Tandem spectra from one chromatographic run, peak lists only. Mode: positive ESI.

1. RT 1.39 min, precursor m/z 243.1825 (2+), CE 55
62.061 13
81.070 25
84.081 13
95.086 5
102.092 100
103.095 5
123.117 26
128.107 5

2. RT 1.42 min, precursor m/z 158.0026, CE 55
55.935 20
72.938 11
78.998 24
90.948 4
97.008 100
106.992 19
125.002 45
128.951 5

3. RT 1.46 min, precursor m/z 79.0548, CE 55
51.024 4
53.039 32
61.011 3
63.998 10
77.039 4
79.055 100

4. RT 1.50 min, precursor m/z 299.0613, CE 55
73.047 45
91.058 100
93.055 7
223.026 8
225.044 7
226.042 7
227.040 7
266.997 43
267.999 53
268.997 58
283.029 51
284.031 45
285.028 47
299.062 20

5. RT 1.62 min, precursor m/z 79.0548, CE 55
51.024 5
53.039 34
61.011 3
63.998 9
77.039 5
79.055 100

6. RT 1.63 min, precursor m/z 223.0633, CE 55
73.047 32
75.027 5
91.058 38
93.070 13
169.035 7
196.975 5
207.031 7
209.011 100
210.011 7
214.985 6

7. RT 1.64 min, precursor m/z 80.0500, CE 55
51.024 1
53.003 1
53.039 17
54.043 1
55.055 1
61.011 1
63.998 3
65.039 1
66.047 1
77.039 1
80.050 100

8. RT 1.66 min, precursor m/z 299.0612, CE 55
73.047 38
91.058 100
93.055 7
225.042 14
226.043 6
227.021 6
239.929 5
266.999 39
267.999 44
268.997 41
283.029 40
284.030 37
285.028 40
299.062 22

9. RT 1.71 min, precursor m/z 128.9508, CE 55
55.055 4
55.935 18
69.071 7
88.113 100
97.008 17
128.951 5

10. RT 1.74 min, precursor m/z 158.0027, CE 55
55.935 22
72.938 10
78.998 23
90.948 5
97.008 100
106.992 19
125.002 45
128.950 4

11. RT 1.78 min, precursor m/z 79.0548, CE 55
50.016 2
51.024 4
53.039 34
61.011 3
63.998 11
77.039 5
79.055 100

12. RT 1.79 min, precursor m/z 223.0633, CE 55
73.047 40
79.055 6
91.058 75
93.071 26
149.023 4
169.034 8
191.000 4
207.031 7
209.011 100
210.011 8
214.986 6

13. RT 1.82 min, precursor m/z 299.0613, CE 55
73.047 37
91.058 100
136.062 54
164.093 7
225.042 8
226.043 10
227.039 13
266.998 45
267.999 35
268.996 54
283.029 30
284.031 33
285.028 42
299.061 18

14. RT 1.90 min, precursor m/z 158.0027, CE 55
55.935 21
72.938 8
78.998 24
90.948 5
97.008 100
106.992 20
125.002 47

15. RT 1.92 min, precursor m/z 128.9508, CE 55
55.935 14
69.071 5
88.113 100
97.008 14
128.951 4

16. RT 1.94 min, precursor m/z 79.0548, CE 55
51.024 4
53.039 32
55.019 1
61.011 3
63.998 10
77.039 4
79.055 100

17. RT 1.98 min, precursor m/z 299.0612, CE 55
73.047 44
91.058 100
92.057 5
93.055 10
225.043 22
227.041 8
266.998 38
267.999 44
268.997 64
283.030 35
284.031 28
285.027 35
299.061 19

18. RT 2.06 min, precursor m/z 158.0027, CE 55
55.935 18
72.938 10
78.998 22
90.948 4
97.008 100
106.992 18
125.002 47
128.951 5

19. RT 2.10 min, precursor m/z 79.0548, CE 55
51.024 5
53.039 31
55.019 2
61.011 3
63.999 11
77.039 5
79.055 100

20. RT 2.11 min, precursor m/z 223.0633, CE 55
61.011 4
73.047 26
91.058 52
93.070 19
97.104 4
169.034 7
207.032 5
209.011 100
210.011 14
214.986 7

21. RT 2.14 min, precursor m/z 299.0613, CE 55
73.047 46
91.058 100
92.057 6
93.055 21
225.043 15
226.043 19
227.041 8
266.998 54
268.000 43
268.997 66
283.029 45
284.031 44
285.029 45
299.062 26

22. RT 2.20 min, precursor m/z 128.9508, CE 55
55.935 13
69.071 5
88.112 100
97.008 14
128.951 4

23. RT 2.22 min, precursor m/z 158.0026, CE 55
55.935 20
72.938 9
78.998 26
90.948 4
97.008 100
106.992 20
125.002 46

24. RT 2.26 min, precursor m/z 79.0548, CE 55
50.016 1
51.024 3
53.039 33
55.019 1
61.011 3
63.998 10
77.039 4
79.055 100

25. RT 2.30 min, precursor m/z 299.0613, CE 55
73.047 56
91.058 100
92.057 9
93.055 16
225.042 26
226.044 10
227.041 11
266.997 44
268.000 48
268.997 67
283.029 43
284.030 33
285.028 39
299.061 27

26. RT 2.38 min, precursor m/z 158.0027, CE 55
55.935 17
72.938 9
78.998 23
90.948 4
97.008 100
106.992 18
125.003 42

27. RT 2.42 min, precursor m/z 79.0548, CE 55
51.024 4
53.039 33
55.019 1
61.011 3
63.998 11
77.039 5
79.055 100

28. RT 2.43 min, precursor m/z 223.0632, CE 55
60.082 4
73.048 34
91.058 54
93.070 25
169.034 15
207.033 14
209.011 100
210.011 5
214.986 7

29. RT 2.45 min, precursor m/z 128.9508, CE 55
55.055 4
55.935 14
69.071 6
88.113 100
97.008 16
128.951 4

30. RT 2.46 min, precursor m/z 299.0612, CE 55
73.047 41
91.058 100
92.057 9
93.055 8
225.043 8
226.043 19
227.041 10
266.997 39
267.999 55
268.996 75
283.030 43
284.031 39
285.029 50
299.061 21

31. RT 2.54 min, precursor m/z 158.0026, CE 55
55.935 19
72.938 9
78.998 24
97.008 100
99.044 8
106.992 18
125.002 48

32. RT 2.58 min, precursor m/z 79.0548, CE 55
51.024 4
53.039 34
55.019 2
61.011 3
63.998 10
77.039 5
79.055 100

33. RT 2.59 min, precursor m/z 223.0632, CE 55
73.047 38
91.058 55
93.070 8
151.024 4
169.035 8
207.031 5
209.011 100
210.012 15
214.984 4

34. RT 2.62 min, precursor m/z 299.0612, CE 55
73.047 41
91.058 100
92.057 7
93.055 7
223.025 7
225.043 14
227.040 9
266.998 55
267.999 51
268.996 63
283.030 46
284.029 41
285.029 45
299.061 20

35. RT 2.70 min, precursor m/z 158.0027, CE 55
55.935 20
72.938 9
78.998 27
97.008 100
106.992 19
125.002 45

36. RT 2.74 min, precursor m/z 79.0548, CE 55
51.024 4
53.039 33
55.019 2
61.011 3
63.998 10
77.039 4
79.055 100

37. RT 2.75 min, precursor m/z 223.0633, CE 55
73.047 33
75.027 4
91.058 55
93.070 17
169.034 14
190.998 5
207.030 5
209.011 100
210.012 7

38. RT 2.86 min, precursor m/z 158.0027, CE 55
55.935 16
72.938 8
78.998 24
97.008 100
106.992 18
125.003 44

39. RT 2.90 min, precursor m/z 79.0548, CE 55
51.024 4
53.039 32
55.019 2
61.011 3
63.998 11
77.039 4
79.055 100

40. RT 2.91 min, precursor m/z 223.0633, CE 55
73.047 39
79.055 5
91.058 57
93.070 15
169.035 6
207.032 6
209.011 100
210.012 14
214.985 14

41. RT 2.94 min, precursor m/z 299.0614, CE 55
73.047 44
91.058 100
92.057 7
93.055 18
225.043 15
227.040 10
228.022 8
266.999 61
267.999 58
268.997 65
283.030 69
284.031 39
285.029 54
299.062 24

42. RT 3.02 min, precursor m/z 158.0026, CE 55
55.935 15
72.938 7
78.998 24
97.008 100
106.992 18
120.024 4
125.002 46

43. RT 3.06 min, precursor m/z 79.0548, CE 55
51.024 4
53.039 32
55.019 1
61.011 3
63.998 11
77.039 5
79.055 100

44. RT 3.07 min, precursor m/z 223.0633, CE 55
73.047 30
91.058 50
93.070 24
121.065 5
169.034 4
190.999 5
207.032 11
209.011 100
210.011 17
214.985 11

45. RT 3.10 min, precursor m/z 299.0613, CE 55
73.047 48
91.058 100
92.057 8
93.054 10
225.043 10
226.043 8
227.040 11
266.999 37
267.999 51
268.996 63
283.028 32
284.032 33
285.028 47
299.061 36

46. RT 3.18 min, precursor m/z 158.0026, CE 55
55.935 14
72.938 6
78.998 22
97.008 100
106.992 18
125.002 44

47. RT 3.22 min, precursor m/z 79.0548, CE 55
50.016 1
51.024 5
53.039 31
55.019 2
61.011 4
63.999 11
77.039 5
79.055 100

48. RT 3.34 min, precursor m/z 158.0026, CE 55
55.935 14
72.938 5
78.998 23
97.008 100
106.992 16
125.002 46

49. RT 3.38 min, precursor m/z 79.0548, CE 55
51.024 4
53.039 33
54.043 1
55.019 2
61.011 3
63.998 11
77.039 5
79.055 100

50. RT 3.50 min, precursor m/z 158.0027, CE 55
55.935 12
72.938 7
78.998 25
87.044 4
97.008 100
106.992 20
125.002 44

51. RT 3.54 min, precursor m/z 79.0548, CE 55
51.024 4
53.039 33
55.019 2
61.011 3
63.998 13
77.039 4
79.055 100

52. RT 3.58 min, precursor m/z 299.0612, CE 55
73.047 52
91.058 100
93.055 10
223.028 9
225.042 8
226.043 8
227.040 10
266.999 48
267.998 57
268.997 67
283.029 41
284.031 41
285.028 50
299.061 25

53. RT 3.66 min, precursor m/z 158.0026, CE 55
55.935 13
72.938 6
78.998 24
97.008 100
106.992 19
120.023 4
125.002 48

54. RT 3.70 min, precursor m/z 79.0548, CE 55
51.024 4
53.039 36
55.019 2
61.011 4
63.999 13
77.039 5
79.055 100

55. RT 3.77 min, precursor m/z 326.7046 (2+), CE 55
55.055 4
70.066 100
72.045 8
72.081 49
84.045 7
86.097 28
98.984 5
130.050 11
147.076 10
169.133 6
244.129 5

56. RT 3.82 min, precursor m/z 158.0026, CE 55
55.935 13
72.938 5
78.998 23
97.008 100
106.992 17
125.002 45

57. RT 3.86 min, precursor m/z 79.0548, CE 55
51.024 4
53.039 33
55.019 2
61.011 3
63.998 12
77.039 4
79.055 100

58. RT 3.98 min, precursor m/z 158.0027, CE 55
55.935 9
72.938 5
78.998 22
97.008 100
106.992 17
125.002 43

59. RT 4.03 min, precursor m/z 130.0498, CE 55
70.029 5
88.040 4
88.113 100

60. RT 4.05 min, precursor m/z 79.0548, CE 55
51.024 4
53.039 32
55.019 2
61.011 4
63.998 13
77.039 5
79.055 100

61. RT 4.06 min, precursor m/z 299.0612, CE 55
73.047 38
91.058 100
93.055 6
190.988 6
226.044 7
227.020 7
227.040 8
266.999 39
267.998 39
268.997 62
283.031 28
284.031 26
285.027 37
299.061 20

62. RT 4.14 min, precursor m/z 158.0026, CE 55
55.935 11
72.938 5
78.998 22
97.008 100
106.992 17
125.002 43

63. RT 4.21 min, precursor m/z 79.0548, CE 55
50.016 1
51.024 4
53.039 33
55.019 2
61.011 4
63.999 12
77.039 4
79.055 100

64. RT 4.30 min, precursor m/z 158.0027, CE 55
55.935 10
72.938 4
78.998 23
97.008 100
106.992 19
125.003 47

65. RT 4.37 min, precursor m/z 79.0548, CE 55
51.024 5
53.039 36
55.019 2
61.011 4
63.998 13
77.039 5
79.055 100

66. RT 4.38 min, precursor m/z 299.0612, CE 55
73.047 38
91.058 100
93.055 8
225.043 8
226.043 9
227.040 10
266.999 46
267.023 5
268.000 52
268.997 55
283.031 34
284.031 28
285.029 37
299.062 31

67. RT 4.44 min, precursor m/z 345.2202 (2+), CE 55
70.066 100
71.069 4
86.097 9
110.071 64
178.134 14
223.155 12
251.150 5

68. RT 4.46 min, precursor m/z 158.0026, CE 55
55.935 9
78.998 23
97.008 100
106.992 18
125.002 43

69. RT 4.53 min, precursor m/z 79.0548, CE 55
51.024 4
53.039 32
61.011 4
63.998 11
77.039 5
79.055 100

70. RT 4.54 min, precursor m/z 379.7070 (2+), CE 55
55.055 8
70.066 100
71.069 4
72.081 56
84.045 8
102.055 4
118.086 4
120.081 7
217.133 5

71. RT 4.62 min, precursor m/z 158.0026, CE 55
55.935 9
78.998 21
97.008 100
106.992 16
120.024 5
125.002 41

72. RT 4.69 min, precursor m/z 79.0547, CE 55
51.024 3
53.039 31
55.019 2
61.011 4
63.998 12
77.039 4
79.055 100

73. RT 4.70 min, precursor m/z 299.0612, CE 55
73.047 46
91.058 100
92.061 7
93.055 9
225.042 18
226.044 19
227.040 8
266.998 49
267.998 51
268.996 61
283.031 44
284.031 42
285.029 40
299.062 31

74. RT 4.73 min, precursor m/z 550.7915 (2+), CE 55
91.055 10
120.081 22
127.086 40
133.061 18
136.075 100
138.127 10
155.081 94
183.149 49
213.087 18
217.133 29
230.113 28
235.143 10
245.128 10
252.133 12

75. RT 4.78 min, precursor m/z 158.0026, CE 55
55.935 9
72.938 5
78.998 22
97.008 100
106.992 17
120.024 4
125.002 47

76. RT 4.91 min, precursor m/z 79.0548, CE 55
51.024 3
53.039 32
55.019 2
61.011 4
63.998 13
77.039 5
79.055 100

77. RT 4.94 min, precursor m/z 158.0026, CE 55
55.935 9
72.938 4
78.998 20
95.049 4
97.008 100
106.992 16
120.024 4
125.002 47

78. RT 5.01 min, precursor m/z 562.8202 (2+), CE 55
84.045 47
86.097 23
98.060 34
101.071 11
118.086 11
120.081 100
126.055 23
167.117 12
171.149 11
195.113 15
199.107 15
217.133 55
245.128 29
342.181 18

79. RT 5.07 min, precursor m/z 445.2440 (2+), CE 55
70.066 100
72.081 21
119.049 4
120.081 6
127.086 9
136.076 36
155.081 9
217.133 8
229.154 5

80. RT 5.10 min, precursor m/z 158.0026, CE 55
53.039 4
55.935 8
72.938 4
78.998 22
95.049 4
97.008 100
106.992 16
120.024 4
125.002 47

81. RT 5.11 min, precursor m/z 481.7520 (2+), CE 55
70.066 77
72.081 35
103.054 8
120.081 100
121.084 7
199.107 10
217.133 11
227.102 10

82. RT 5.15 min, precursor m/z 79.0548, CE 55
51.024 5
53.039 35
55.019 2
61.011 4
63.998 15
77.039 5
79.055 100

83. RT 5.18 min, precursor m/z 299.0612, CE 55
73.047 43
91.058 100
92.057 10
93.054 10
226.043 8
227.039 8
266.997 34
268.001 48
268.025 7
268.997 59
283.029 37
284.030 39
285.028 36
299.062 11

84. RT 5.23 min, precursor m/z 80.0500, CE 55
51.024 1
53.003 1
53.039 17
54.043 1
61.011 1
63.998 4
65.039 1
66.047 1
77.039 2
80.050 100

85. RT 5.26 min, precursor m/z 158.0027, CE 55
55.935 6
78.998 19
95.049 4
97.008 100
106.992 16
120.024 4
125.003 44

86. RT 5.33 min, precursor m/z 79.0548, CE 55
51.024 4
53.039 34
55.019 2
61.011 4
63.998 12
77.039 4
79.055 100

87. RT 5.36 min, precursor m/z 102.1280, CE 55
55.055 7
57.071 6
58.066 7
59.050 14
60.082 6
60.987 8
69.034 6
73.065 56
74.061 17
74.069 9
74.097 15
78.998 20
97.008 100
102.128 76

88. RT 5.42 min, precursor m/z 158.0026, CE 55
53.039 4
55.935 7
78.998 17
95.049 5
97.008 100
106.992 17
125.002 43

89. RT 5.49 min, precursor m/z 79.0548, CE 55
51.024 4
53.039 37
55.019 2
61.011 4
63.998 14
77.039 5
79.055 100

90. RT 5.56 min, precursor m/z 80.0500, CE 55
51.024 2
53.003 1
53.039 18
54.043 1
61.011 1
63.999 4
65.039 1
66.047 1
77.039 2
80.050 100

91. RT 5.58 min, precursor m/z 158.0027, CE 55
55.935 7
78.998 18
95.049 5
97.008 100
106.992 16
125.003 43

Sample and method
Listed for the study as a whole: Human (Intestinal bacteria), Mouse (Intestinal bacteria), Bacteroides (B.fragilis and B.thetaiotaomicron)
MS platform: Thermo Q-Exactive HF
Method: Fmoc-derivatization-LC-HRMS
Time: 24 h
Material: microbial cells
Treatment: 13C-labelled inulin tracer
Sample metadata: sample source: Human feces
Project: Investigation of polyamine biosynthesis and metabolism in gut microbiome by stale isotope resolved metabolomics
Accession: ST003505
